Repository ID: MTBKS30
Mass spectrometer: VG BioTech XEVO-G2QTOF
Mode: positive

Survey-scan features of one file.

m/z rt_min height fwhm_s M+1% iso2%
182.964 2.36 1.5e2 11 - -
418.180 2.36 1.4e2 3 - -
219.135 2.36 1.1e2 2 - -
233.081 2.37 1.8e2 2 - -
147.931 2.37 1.4e2 3 - -
278.605 2.37 2.6e2 3 - -
484.198 2.37 1.8e2 2 - -
139.003 2.37 1.2e2 7 - -
184.987 2.37 1.2e2 5 - -
279.132 2.40 2.8e2 2 - -
113.960 2.40 1.4e2 2 - -
158.079 2.41 1.9e2 3 - -
154.990 2.41 1.3e2 4 - -
149.934 2.41 1.2e2 4 - -
130.008 2.42 2.4e2 5 - -
202.956 2.42 1.4e2 4 - -
182.985 2.42 3.7e2 11 - -
184.095 2.42 2.2e2 3 - -
193.072 2.42 1.4e2 2 - -
113.060 2.43 1.4e2 2 - -
171.993 2.44 2.7e2 3 - -
169.975 2.45 3.8e2 3 - -
186.956 2.45 3.7e2 11 - -
159.964 2.45 1.2e2 7 - -
355.107 2.45 3.0e2 5 - -
112.019 2.45 2.2e2 2 - -
709.203 2.45 1.7e2 3 - -
175.060 2.45 1.5e2 4 - -
139.041 2.45 1.5e2 3 - -
143.038 2.45 1.4e2 5 - -
411.066 2.45 1.2e2 2 - -
143.041 2.46 1.7e2 7 - -
283.167 2.47 3.3e2 4 - -
606.232 2.47 2.1e2 4 - -
371.093 2.47 2.1e2 3 - -
158.081 2.47 3.7e2 4 - -
113.963 2.49 2.8e2 4 - -
154.985 2.50 1.2e2 4 - -
141.958 2.51 2.7e2 7 - -
139.004 2.51 1.8e2 4 - -
102.011 2.51 1.4e2 9 - -
166.085 2.52 1.2e2 3 - -
605.247 2.52 1.2e2 4 - -
154.990 2.52 2.5e2 6 - -
182.993 2.52 1.4e2 4 - -
195.063 2.55 1.9e2 4 - -
148.060 2.55 1.7e2 5 - -
153.052 2.56 1.9e2 3 - -
454.185 2.57 1.1e2 2 - -
139.038 2.58 3.5e2 3 - -
113.965 2.58 1.7e2 4 - -
266.166 2.58 1.4e2 2 - -
336.111 2.58 1.9e2 2 - -
135.101 2.59 3.2e2 2 - -
354.003 2.59 1.1e2 3 - -
202.955 2.59 3.4e2 5 - -
984.351 2.59 2.0e2 3 - -
339.053 2.59 1.8e2 1 - -
454.193 2.59 1.5e2 1 - -
182.985 2.59 3.5e2 17 - -
130.047 2.59 1.3e2 2 - -
139.001 2.59 1.2e2 3 - -
169.084 2.59 1.2e2 5 - -
202.951 2.60 2.8e2 1 - -
168.066 2.61 2.2e2 3 - -
171.994 2.61 2.8e2 4 - -
484.203 2.61 2.3e2 1 - -
115.072 2.61 1.5e2 1 - -
146.115 2.61 1.9e2 1 - -
195.994 2.61 1.4e2 1 - -
169.977 2.62 3.3e2 4 - -
207.065 2.62 1.2e2 2 - -
484.219 2.62 1.2e2 2 - -
251.138 2.62 3.7e2 5 - -
474.102 2.62 2.3e2 2 - -
646.259 2.62 1.8e2 2 - -
156.964 2.63 1.8e2 2 - -
199.981 2.63 1.7e2 2 - -
112.019 2.63 1.3e2 7 - -
792.290 2.63 1.2e2 3 - -
154.985 2.63 1.1e2 2 - -
169.982 2.63 1.1e2 1 - -
202.950 2.63 2.8e2 6 - -
148.058 2.63 1.8e2 2 - -
188.960 2.63 1.6e2 7 - -
143.041 2.63 1.2e2 2 - -
169.089 2.63 1.2e2 1 - -
149.930 2.63 1.1e2 2 - -
110.021 2.64 3.8e2 4 - -
984.367 2.64 2.5e2 3 - -
199.990 2.64 1.8e2 3 - -
113.965 2.64 1.7e2 3 - -
89.504 2.65 1.3e2 2 - -
723.176 2.65 1.6e2 9 - -
115.077 2.65 1.3e2 2 - -
137.058 2.66 3.0e2 3 - -
356.109 2.66 2.0e2 5 - -
736.657 2.66 1.6e2 5 - -
724.181 2.66 1.3e2 5 - -
341.065 2.67 3.6e2 4 - -
